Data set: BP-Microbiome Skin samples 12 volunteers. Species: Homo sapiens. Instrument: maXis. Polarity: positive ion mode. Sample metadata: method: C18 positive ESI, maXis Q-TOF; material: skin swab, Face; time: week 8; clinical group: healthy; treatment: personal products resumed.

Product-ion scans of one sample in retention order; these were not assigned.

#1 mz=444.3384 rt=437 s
strong (>30%): 444.3401
medium (5-30%): 115.0772 117.0927 169.1039 221.1840 241.0872 271.0598 279.7492 331.0689 374.2368 409.3385 427.1937 429.3329 442.3893

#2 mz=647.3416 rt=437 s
strong (>30%): 647.3431
medium (5-30%): 159.0794 195.1146 230.1334 264.2755 268.1938 315.1785 317.2075 347.2637 348.2535 410.8763 527.3882 528.4127 568.3981

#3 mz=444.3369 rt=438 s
strong (>30%): 311.2908 442.3846 444.3376
medium (5-30%): 85.0330 89.0612 107.0833 157.0925 311.3576 312.3061 320.0323 377.2775 397.2032 408.3098 442.7953

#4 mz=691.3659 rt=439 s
strong (>30%): 691.3609
medium (5-30%): 137.1439 217.1964 234.1560 317.1796 335.1723 338.2328 371.2589 415.2565 483.3701 611.4804 633.3961 653.5005 670.4710

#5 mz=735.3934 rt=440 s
strong (>30%): 735.3929
medium (5-30%): 212.0996 219.2108 240.0977 242.1690 273.1917 282.2555 358.2032 371.1440 389.3190 438.8221 635.4458 655.4910 701.4991

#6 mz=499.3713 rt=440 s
strong (>30%): 89.0606 133.0884 166.1033 177.1113 221.1375 352.2534 384.2356 392.7519 479.3824 490.8589 491.3595 491.8570 497.3571 499.3719

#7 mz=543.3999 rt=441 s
strong (>30%): 93.0695 101.0580 111.1135 113.1364 117.0912 125.0939 177.1124 187.0799 257.0514 264.7253 284.1725 342.9692 540.4199 541.4066

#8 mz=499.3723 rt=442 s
strong (>30%): 89.0601 155.1040 161.1018 227.1757 275.2269 296.1934 371.2243 384.2263 384.7315 479.3991 490.8571 491.3532 491.8639 492.3448

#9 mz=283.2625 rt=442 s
strong (>30%): 93.0656 107.0874 110.1036 121.1007 125.1361 141.1301 163.1496 171.0302 177.1652 205.8692 213.1866 220.2155 238.8548 283.2667

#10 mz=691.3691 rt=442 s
strong (>30%): 183.1768 201.1447 226.0087 254.9044 281.2510 327.1485 435.3474 457.3660 458.9021 590.5105 642.2521 675.4369 689.4877 691.3635

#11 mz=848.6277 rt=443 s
strong (>30%): 133.0864 848.6279
medium (5-30%): 127.1462 131.0725 146.1620 177.1089 177.1467 241.2541 243.9355 265.2980 299.1981 373.2110 807.9893 845.5292

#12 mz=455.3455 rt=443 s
strong (>30%): 113.0603 133.0830 177.1128 209.0791 292.7446 311.2174 331.7019 341.2100 348.7255 348.7697 418.5075 446.8300 447.3353 449.3071

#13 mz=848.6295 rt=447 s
strong (>30%): 848.6340
medium (5-30%): 89.0613 97.0681 133.0835 197.2282 299.1994 301.2063 325.2458 351.2812 459.2686 521.3658 593.5049 607.4611 808.0089

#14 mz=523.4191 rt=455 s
strong (>30%): 111.1196 133.0851 134.0937 140.0810 177.1113 264.2820 279.2340 327.1987 328.1953 329.3068 386.3940 507.3888 521.3413 523.4257

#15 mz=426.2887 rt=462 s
strong (>30%): 426.2922
medium (5-30%): 119.0866 149.0215 194.0941 243.1412 263.1780 285.1885 375.2536 385.2267 406.3116 408.3716 409.3225 410.3004 424.4062

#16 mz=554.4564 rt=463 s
strong (>30%): 133.0900 141.1678 175.0967 177.1131 178.1348 205.1082 215.1270 249.1480 283.1778 309.2786 337.1949 340.2975 534.4095 537.4393

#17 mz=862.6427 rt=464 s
strong (>30%): 862.6447
medium (5-30%): 89.0595 123.0852 133.0850 177.1083 222.1400 227.1755 255.2718 325.2180 389.2440 500.3561 536.0466 845.6363 860.5490

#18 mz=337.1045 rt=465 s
strong (>30%): 113.0454 121.0951 153.0892 167.0293 300.8230 319.1933 335.2572 337.1021
medium (5-30%): 145.0967 196.1796 223.0951 335.3284
weak (<5%): 310.7228

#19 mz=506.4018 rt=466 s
strong (>30%): 111.0432 151.0961 173.0901 213.2184 227.1306 239.0144 245.1456 249.1856 304.1750 305.1935 319.2906 489.3772 498.3794 503.3132

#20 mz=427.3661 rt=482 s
strong (>30%): 85.0641 109.1052 141.0957 149.1300 153.1005 163.1479 189.1645 203.1854 217.1960 229.0883 341.1820 366.3073 402.7493 427.3693

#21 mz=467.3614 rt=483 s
strong (>30%): 123.1228 176.9906 188.0517 239.1528 246.1604 271.1713 327.2383 407.2780 407.3279 408.3278 408.3740 449.3892 450.3882 465.3556

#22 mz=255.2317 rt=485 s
strong (>30%): 81.0692 109.1004 111.0820 111.1364 123.1117 128.9541 136.1237 137.1368 149.0602 169.0315 191.1776 209.1864 239.1527 240.1313

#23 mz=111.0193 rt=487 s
strong (>30%): 97.0249 98.0044 106.0182

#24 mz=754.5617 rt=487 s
strong (>30%): 114.0983 115.1104 117.0905 173.1495 214.1570 233.1772 298.7372 461.3024 481.3002 752.0851 752.6092 754.5599
medium (5-30%): 270.2141 415.2095

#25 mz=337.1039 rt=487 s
strong (>30%): 151.1474 178.9184 239.1804 274.1320 337.1051
medium (5-30%): 241.2138 277.0360 293.2394 296.1522 301.1990 319.2905 319.3248

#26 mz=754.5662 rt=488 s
strong (>30%): 89.0593 115.1113 173.1508 215.1279 279.1445 303.1839 337.2680 480.3849 711.9374 746.0557 750.6074 751.5579 752.4953 752.5733

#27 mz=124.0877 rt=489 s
strong (>30%): 92.9736 124.0860

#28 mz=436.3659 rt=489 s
strong (>30%): 132.9876 133.0816 149.0593 163.0918 177.1175 195.1241 205.1054 215.1823 223.1338 252.8785 291.2023 391.3398 392.3429 436.3669

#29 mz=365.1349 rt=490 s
strong (>30%): 150.0228 365.1338
medium (5-30%): 89.0612 99.0800 99.1136 151.0937 152.1021 172.9882 184.8885 196.2019 232.1039 327.2094 347.2823 347.3075

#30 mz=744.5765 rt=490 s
strong (>30%): 125.0960 201.1502 213.1255 257.1723 275.2687 297.1177 303.1965 315.2245 328.7539 435.3042 531.4404 675.4623 727.5367 741.5474

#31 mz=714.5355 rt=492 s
strong (>30%): 142.1616 145.1709 157.1173 205.1111 229.1634 234.0827 286.3512 321.1960 333.1841 491.3436 543.1905 617.4525 711.4811 714.5388

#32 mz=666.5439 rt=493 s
strong (>30%): 85.1007 145.1225 179.1312 215.1247 224.1713 227.2145 289.2347 361.2417 391.2390 402.2705 435.2559 649.4761 664.4049 664.9840

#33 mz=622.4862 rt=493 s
strong (>30%): 91.0571 131.0893 134.0903 155.9855 163.1088 215.1261 215.1796 365.1286 391.2311 552.9497 615.9020 616.0797 620.3664 622.4777

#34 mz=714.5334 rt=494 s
strong (>30%): 118.0822 155.1030 177.1149 275.1963 277.2182 281.1176 292.2244 299.2977 361.7748 372.2630 375.2029 415.2643 595.3753 714.5360

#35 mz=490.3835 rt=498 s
strong (>30%): 95.0824 154.9401 173.1541 174.1589 175.1310 204.1585 233.1742 261.2177 294.9357 298.7271 328.2640 335.7583 427.3501 482.3854

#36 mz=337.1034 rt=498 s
strong (>30%): 337.1056
medium (5-30%): 119.9538 123.1140 147.1249 153.0623 179.1792 185.8907 273.2507 297.2789 308.9175 321.2711 335.2194
weak (<5%): 320.8578

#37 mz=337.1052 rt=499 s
strong (>30%): 149.0990 248.1324 319.2965 337.1061
medium (5-30%): 101.0587 135.0058 303.3108 335.2448

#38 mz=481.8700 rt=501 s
strong (>30%): 97.1001 99.1181 107.0729 117.0883 157.1222 173.1519 175.1298 217.1463 231.1961 286.2872 308.8089 343.1528 435.3625 463.3839

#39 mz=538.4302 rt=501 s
strong (>30%): 101.0596 107.0667 215.1501 239.1649 283.1834 538.4268
medium (5-30%): 86.9964 141.1607 195.1257 233.1833 237.2381 381.3346 433.3583 536.3441

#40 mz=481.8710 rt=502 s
strong (>30%): 134.0925 173.1562 175.1386 184.8890 197.1189 231.1900 239.1495 255.1517 289.2304 291.2088 305.1794 337.0961 427.3003 479.0869

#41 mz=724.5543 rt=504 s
strong (>30%): 89.0573 109.1045 132.9852 133.0899 215.1270 259.1482 325.2021 329.3018 382.9239 443.3178 493.0501 662.5714 687.5379 724.5543

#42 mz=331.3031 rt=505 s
strong (>30%): 93.0675 129.0783 139.9941 149.0600 155.1872 176.9773 201.1418 204.0847 236.9169 271.0894 281.8981 295.2635 313.2949
medium (5-30%): 180.8863

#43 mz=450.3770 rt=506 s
strong (>30%): 105.0339 149.0613 151.1425 183.2090 195.1232 267.2303 383.2238 390.2999 392.8254 404.9024 405.3584 405.4146 433.3753 434.3700

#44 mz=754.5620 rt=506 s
strong (>30%): 89.0574 173.1591 185.1299 185.8907 214.1599 217.1405 243.1620 245.1643 357.2929 359.7622 387.2504 480.2716 499.3696 754.5625

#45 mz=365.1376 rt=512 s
strong (>30%): 90.9737 97.0269 101.0627 135.1144 143.0638 151.0962 158.9643 185.0759 226.9640 299.2360 320.8745 339.0888 348.2836 365.1399

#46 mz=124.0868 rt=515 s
strong (>30%): 124.0878
medium (5-30%): 90.6895

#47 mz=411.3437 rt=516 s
strong (>30%): 97.0700 116.0496 141.0971 156.1372 173.1190 173.1582 203.0042 251.2360 257.2266 323.8561 345.0154 351.1684 411.3397
medium (5-30%): 297.1179

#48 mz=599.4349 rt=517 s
strong (>30%): 133.0886 243.1723 599.4351
medium (5-30%): 101.0607 117.0885 139.1697 153.1263 199.1591 279.2144 297.2790 430.7597 465.2307 465.7153 565.5207

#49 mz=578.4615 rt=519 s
strong (>30%): 243.1604
medium (5-30%): 99.0445 101.0208 140.0648 183.1097 192.1440 197.1217 244.1603 259.1598 328.7580 347.2059 511.2883 559.4674 578.4639

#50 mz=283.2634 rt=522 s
strong (>30%): 101.0547 129.0941 135.1121 149.1306 186.1863 195.1759 219.2091 237.2231 238.2284 243.8858 261.8930 266.2832 269.9256 283.2666

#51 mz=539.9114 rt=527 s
strong (>30%): 115.1099 117.0918 125.0960 173.1532 174.1536 175.1300 199.1225 204.1584 205.1224 231.1974 233.1714 234.2226 287.1254 321.2067

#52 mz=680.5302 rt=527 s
strong (>30%): 243.1587 439.2006
medium (5-30%): 97.1032 133.0816 193.1204 197.1178 301.1783 327.0727 376.2277 472.6777 607.4603 634.6268 667.5359 680.5350

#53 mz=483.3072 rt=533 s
strong (>30%): 483.3102
medium (5-30%): 133.0862 147.0959 153.0893 158.9642 184.9000 236.9047 275.8826 279.8757 287.7086 310.9929 398.8609 465.4325 477.3528

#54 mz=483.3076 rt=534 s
strong (>30%): 483.3046
medium (5-30%): 96.1088 99.1137 115.0560 122.0597 153.0894 157.1274 226.0506 226.9511 352.8020 381.2846 413.2577 429.0822 480.5552

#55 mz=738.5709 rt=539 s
strong (>30%): 107.0853 118.0994 128.1494 133.0839 177.1069 207.9079 243.1602 244.1629 259.1559 405.2865 738.5674
medium (5-30%): 239.2112 314.2370 568.8629

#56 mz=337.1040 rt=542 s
strong (>30%): 151.0986 337.1049
medium (5-30%): 104.9932 135.1190 179.0861 204.0705 243.1723 252.8771 258.8584 270.8637 270.9684 294.2055
weak (<5%): 159.1222 316.8042

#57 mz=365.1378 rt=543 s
strong (>30%): 90.9775 133.0955 158.9668 184.8879 187.1342 226.8163 226.9472 226.9750 270.8834 312.3090 321.8629 363.3231 365.1370
medium (5-30%): 296.8575

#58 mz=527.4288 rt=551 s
strong (>30%): 142.9382 511.2776 525.4199 527.4269
medium (5-30%): 177.1599 190.9168 216.9180 226.9449 237.2261 252.8702 283.1779 299.2702 392.1560 507.4339

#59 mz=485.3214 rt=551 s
strong (>30%): 485.3220
medium (5-30%): 97.0993 160.1092 169.9841 211.1654 243.1475 251.1320 266.1048 316.8432 348.9182 356.2417 389.3228 451.4038 483.3918

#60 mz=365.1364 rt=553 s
strong (>30%): 80.9494 151.1035 158.9674 184.8882 196.8625 226.9689 287.9279 320.8622 363.1562 365.1366
medium (5-30%): 209.1595 294.0282 296.8677 347.2750
